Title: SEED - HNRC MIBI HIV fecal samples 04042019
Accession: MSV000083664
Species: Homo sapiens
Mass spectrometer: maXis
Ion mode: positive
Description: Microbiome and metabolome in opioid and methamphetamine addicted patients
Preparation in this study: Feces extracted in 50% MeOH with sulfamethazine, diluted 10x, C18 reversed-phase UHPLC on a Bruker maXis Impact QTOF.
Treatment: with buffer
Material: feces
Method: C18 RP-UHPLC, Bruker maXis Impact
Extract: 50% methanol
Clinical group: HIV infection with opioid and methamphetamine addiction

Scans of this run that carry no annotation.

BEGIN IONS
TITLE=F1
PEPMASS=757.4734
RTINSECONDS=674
490.3361 3
755.5518 2
757.4694 100
END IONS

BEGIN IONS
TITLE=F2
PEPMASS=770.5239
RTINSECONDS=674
216.9280 6
234.1908 9
537.3403 6
625.3917 14
626.3973 6
671.4317 6
757.4752 8
767.0378 7
770.5236 100
END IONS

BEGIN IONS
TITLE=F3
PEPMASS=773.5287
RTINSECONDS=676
216.9239 2
233.1898 2
625.3989 4
669.4194 3
713.4450 2
714.4607 2
770.5179 23
771.0263 36
771.5266 19
773.5288 100
END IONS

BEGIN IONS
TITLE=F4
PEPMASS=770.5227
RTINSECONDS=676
233.1943 12
407.2054 9
713.4489 10
745.1768 10
745.8448 11
768.5405 10
770.5242 100
END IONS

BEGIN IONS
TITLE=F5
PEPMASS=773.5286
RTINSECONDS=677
669.4087 2
713.4406 4
744.8467 2
757.4774 3
770.5257 20
771.0259 19
771.5346 10
772.0190 6
773.5281 100
END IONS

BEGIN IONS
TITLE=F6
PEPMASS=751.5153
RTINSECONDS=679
233.1932 2
325.2216 2
327.2274 2
490.3398 2
537.3428 2
559.5153 2
581.3873 2
625.3962 5
669.4151 4
683.5054 2
703.4937 2
704.5164 3
713.4485 2
748.5087 16
749.0099 21
749.5212 8
751.5153 100
END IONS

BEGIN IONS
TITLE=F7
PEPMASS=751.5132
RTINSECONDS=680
277.2198 3
327.2298 3
490.3286 2
581.3590 3
610.4747 3
625.3989 3
669.4199 7
670.4208 3
683.4991 4
684.4946 5
703.5248 14
704.5323 10
705.5455 2
748.2645 2
748.5049 14
749.0115 15
749.5185 8
751.5120 100
END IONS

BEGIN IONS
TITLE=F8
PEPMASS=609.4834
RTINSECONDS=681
327.2287 100
328.2312 26
609.4842 41
END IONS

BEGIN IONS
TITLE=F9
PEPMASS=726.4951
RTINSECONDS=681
149.0969 7
226.9579 6
327.2200 9
328.2311 6
537.3450 6
581.3618 6
610.4882 7
625.3916 11
669.4127 13
685.4273 14
686.4374 11
713.4551 7
726.4989 100
END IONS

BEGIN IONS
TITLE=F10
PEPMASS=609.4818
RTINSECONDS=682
327.2279 100
328.2328 21
609.4829 44
END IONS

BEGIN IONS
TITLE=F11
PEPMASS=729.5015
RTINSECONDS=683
158.9648 2
233.1912 2
327.2266 2
537.3458 2
625.3894 2
626.3842 2
669.4229 3
685.4346 4
713.4550 3
714.4557 2
726.4971 17
726.5763 2
726.9989 15
727.5009 7
729.5002 100
END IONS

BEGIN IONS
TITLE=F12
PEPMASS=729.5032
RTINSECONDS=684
147.0806 2
158.9607 2
233.1921 2
277.2169 2
327.2290 3
451.2311 2
581.3732 2
625.3908 2
669.4124 3
685.4406 4
713.4384 2
715.4611 2
726.4943 14
727.0013 10
727.4955 7
729.5004 100
END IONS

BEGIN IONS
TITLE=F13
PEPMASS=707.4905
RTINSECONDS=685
277.2140 2
419.2532 4
420.2551 2
474.3385 2
581.3688 2
582.3486 2
625.4012 5
626.3946 3
669.4216 3
704.4831 20
704.9791 24
705.4854 11
707.4880 100
END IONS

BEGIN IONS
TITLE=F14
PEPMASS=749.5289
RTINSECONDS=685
329.2405 3
419.2551 12
420.2613 2
669.4158 2
670.4175 2
703.4529 3
703.5232 100
704.5281 50
705.5314 11
706.5445 4
745.8450 2
749.5256 2
END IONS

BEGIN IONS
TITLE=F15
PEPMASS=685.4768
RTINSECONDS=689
504.3234 2
537.3393 3
581.3848 2
582.3629 3
617.5226 3
625.3827 3
669.4392 2
682.4724 17
682.5490 3
682.9730 12
683.4756 9
683.6273 4
685.4763 100
END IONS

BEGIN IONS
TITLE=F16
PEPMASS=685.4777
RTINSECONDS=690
277.2167 5
493.3199 4
505.3133 3
537.3578 4
581.3588 3
617.5121 6
618.5114 4
625.3962 7
681.9670 2
682.4602 10
682.6108 4
682.9649 7
683.4809 3
683.6114 3
685.4738 100
END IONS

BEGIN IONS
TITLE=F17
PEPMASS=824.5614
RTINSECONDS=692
496.2786 2
757.4850 3
758.4829 3
824.5621 100
END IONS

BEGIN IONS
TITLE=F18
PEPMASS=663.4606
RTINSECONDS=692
90.9792 6
165.0948 4
226.9526 3
233.1964 7
581.3708 6
582.3725 5
660.4543 9
660.9606 8
661.4614 10
663.4626 100
END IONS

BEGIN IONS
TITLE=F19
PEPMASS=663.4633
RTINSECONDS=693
226.9518 4
233.1897 6
277.2180 3
294.2029 3
461.3295 3
581.3597 4
659.9454 3
660.4576 5
660.9599 5
661.4545 4
663.4621 100
END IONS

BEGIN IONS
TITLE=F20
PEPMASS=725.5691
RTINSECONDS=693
226.9523 4
685.4246 4
686.4339 7
725.5706 100
END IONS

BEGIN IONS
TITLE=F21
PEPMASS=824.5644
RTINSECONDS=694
407.2060 3
713.4441 3
757.4798 5
821.5544 3
822.0944 3
824.5635 100
END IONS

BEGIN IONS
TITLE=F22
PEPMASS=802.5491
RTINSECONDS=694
277.2163 2
451.2320 2
496.2625 2
609.4930 2
670.4175 2
713.4508 2
757.4662 2
758.4709 2
800.5699 2
802.5464 100
END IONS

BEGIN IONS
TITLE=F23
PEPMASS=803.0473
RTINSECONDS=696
133.0863 2
277.2169 3
669.4119 2
757.4636 4
801.4923 37
803.0513 100
END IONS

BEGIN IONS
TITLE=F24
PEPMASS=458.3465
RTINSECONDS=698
123.1063 3
167.0436 1
226.9567 1
443.3259 1
458.3466 100
END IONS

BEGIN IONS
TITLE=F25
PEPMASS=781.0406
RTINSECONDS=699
203.1201 2
233.1889 2
277.2142 2
407.2078 2
451.2350 2
581.3539 1
625.3874 4
645.4806 1
669.4206 2
670.4169 1
713.4414 5
715.4558 1
757.4767 3
758.4746 1
778.8666 1
779.2036 4
779.5334 5
781.0388 100
END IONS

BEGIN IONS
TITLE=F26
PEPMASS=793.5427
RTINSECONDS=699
133.0869 1
233.1939 3
277.2162 4
451.2370 2
625.3998 4
669.4191 3
713.4430 7
714.4413 2
758.4810 2
764.5269 2
791.0819 1
793.5430 100
END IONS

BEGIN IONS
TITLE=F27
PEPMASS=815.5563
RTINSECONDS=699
233.1932 3
407.2015 3
764.8718 3
780.5339 10
781.0251 4
781.5422 4
812.8818 7
813.2151 3
813.5601 3
815.5562 100
END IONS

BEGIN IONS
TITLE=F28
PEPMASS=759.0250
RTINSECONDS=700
121.0657 2
259.2121 2
277.2188 3
409.2789 2
409.7761 2
467.3035 3
582.3654 2
625.3879 5
643.5306 2
669.4219 4
670.4207 2
713.4494 4
756.0402 2
756.6900 3
757.4702 69
759.0226 100
END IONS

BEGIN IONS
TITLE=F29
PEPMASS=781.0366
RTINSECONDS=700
233.1884 2
277.2167 2
581.3682 2
617.5049 2
626.4023 2
643.5258 4
713.4497 6
757.4675 3
758.4696 2
778.0543 2
779.0526 2
779.1921 4
779.2777 2
779.5214 3
781.0391 100
END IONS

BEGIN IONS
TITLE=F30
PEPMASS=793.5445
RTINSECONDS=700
233.1920 3
277.2203 2
625.3861 4
669.4087 3
670.4338 2
713.4409 3
714.4500 2
757.4814 4
758.5202 4
759.0252 3
759.4807 1
791.5645 2
793.5449 100
END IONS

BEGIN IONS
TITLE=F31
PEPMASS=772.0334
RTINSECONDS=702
121.0687 2
226.9550 1
233.1886 1
277.2156 2
407.2065 2
581.3716 3
625.4035 3
643.5275 1
669.4219 4
670.4277 2
713.4537 3
714.4544 2
768.5193 3
769.0627 1
769.6898 1
772.0317 100
END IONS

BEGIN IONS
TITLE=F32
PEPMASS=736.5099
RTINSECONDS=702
226.9525 5
233.1919 7
474.3392 11
569.4551 4
581.3592 3
625.3922 5
669.4200 13
670.4160 6
734.0401 3
736.5131 100
END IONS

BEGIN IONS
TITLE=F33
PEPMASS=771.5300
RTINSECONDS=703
199.0959 1
226.9509 1
233.1923 3
277.2161 3
451.2526 1
581.3639 1
582.3613 2
625.3932 3
626.4012 1
643.5324 1
669.4118 3
670.4241 2
713.4430 2
714.4604 1
737.0199 1
757.4872 2
768.5311 1
771.5301 100
END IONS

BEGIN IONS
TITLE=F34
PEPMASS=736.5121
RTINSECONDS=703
233.1889 2
277.2203 2
304.2005 2
452.2357 2
474.3403 4
475.3549 2
581.3724 2
625.3889 3
669.4210 6
670.4384 3
734.5851 1
735.0011 2
736.5073 100
END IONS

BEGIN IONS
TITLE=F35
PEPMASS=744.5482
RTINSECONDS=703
177.1136 3
460.2790 20
461.2907 6
581.3612 4
625.3967 4
669.4106 4
744.5517 100
END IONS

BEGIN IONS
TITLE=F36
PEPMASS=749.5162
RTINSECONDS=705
233.1888 2
277.2174 2
462.2940 1
537.3580 2
581.3655 3
582.3696 1
625.3982 2
669.4127 5
670.4223 4
680.5639 1
713.4360 1
714.4427 2
745.5513 1
746.5585 8
749.5175 100
END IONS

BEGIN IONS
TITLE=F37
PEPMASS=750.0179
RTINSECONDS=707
90.9771 2
121.0656 1
133.0832 1
158.9662 1
165.0929 2
199.0898 1
233.1913 2
277.2169 2
407.2110 2
581.3704 3
582.3746 2
625.3946 3
669.4208 5
670.4312 2
714.4894 2
746.5452 2
747.5507 2
750.0183 100
END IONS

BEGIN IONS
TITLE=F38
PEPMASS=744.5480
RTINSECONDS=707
233.1924 7
237.1477 5
277.2173 10
451.2257 6
460.2824 21
461.2817 6
581.3665 11
625.3925 12
669.4153 11
713.4488 10
714.4489 8
744.5509 100
END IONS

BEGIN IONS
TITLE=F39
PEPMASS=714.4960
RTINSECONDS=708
147.0849 2
226.9539 1
233.1925 1
277.2163 1
287.1898 1
407.2020 2
451.2343 3
474.3391 2
537.3415 1
581.3785 2
582.3668 2
583.3836 1
625.3923 2
626.4080 1
669.4129 2
670.4217 2
714.4955 100
END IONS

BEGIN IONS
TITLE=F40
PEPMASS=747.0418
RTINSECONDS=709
233.1906 18
277.2193 12
460.2907 28
461.2801 9
625.4053 23
669.4230 35
670.4236 11
713.4410 16
714.4941 32
715.0087 17
715.5044 11
744.5515 100
END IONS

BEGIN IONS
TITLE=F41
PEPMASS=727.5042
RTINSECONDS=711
233.1957 2
277.2146 3
493.3211 2
495.2448 1
538.3405 1
581.3700 2
625.3926 5
657.1417 2
669.4153 2
670.4161 1
685.4344 4
686.4471 2
715.4526 1
725.5449 1
727.5040 100
END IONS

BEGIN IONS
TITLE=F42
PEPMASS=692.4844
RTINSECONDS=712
463.3590 7
464.3585 2
465.3727 2
537.3380 3
538.3423 1
581.3770 2
582.3738 1
625.3922 8
626.3958 3
669.4128 2
692.4837 100
END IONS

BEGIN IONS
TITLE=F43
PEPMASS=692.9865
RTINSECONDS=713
158.9667 1
226.9516 1
233.1897 2
277.2182 1
463.3531 3
464.3578 3
493.3108 1
537.3365 2
581.3656 2
625.4047 6
669.4180 3
689.5223 1
691.4492 2
692.9858 100
END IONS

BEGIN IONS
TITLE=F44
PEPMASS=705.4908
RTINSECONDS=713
165.0921 2
233.1881 3
234.1965 2
277.2209 3
342.0180 2
355.0696 2
356.0615 3
494.3176 2
537.3373 3
581.3651 3
625.3936 5
670.4191 2
705.4918 100
END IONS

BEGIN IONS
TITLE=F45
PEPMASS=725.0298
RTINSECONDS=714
301.2097 26
403.2686 38
537.3477 23
581.3713 40
625.3987 42
653.5434 100
654.5494 31
659.4985 38
669.4283 36
670.4165 27
685.4322 66
686.4476 25
692.4815 27
721.9846 24
722.2359 23
END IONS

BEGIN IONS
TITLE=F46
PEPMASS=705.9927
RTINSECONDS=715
226.9545 2
403.2580 2
537.3347 3
581.3668 3
582.3650 2
625.3934 6
626.3917 3
669.4308 2
704.4196 2
705.9924 100
END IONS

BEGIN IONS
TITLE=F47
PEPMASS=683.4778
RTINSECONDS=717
233.1903 5
537.3398 7
581.3651 5
683.4821 100
END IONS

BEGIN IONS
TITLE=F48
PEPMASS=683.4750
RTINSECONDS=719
581.3646 4
625.3900 4
683.4781 100
END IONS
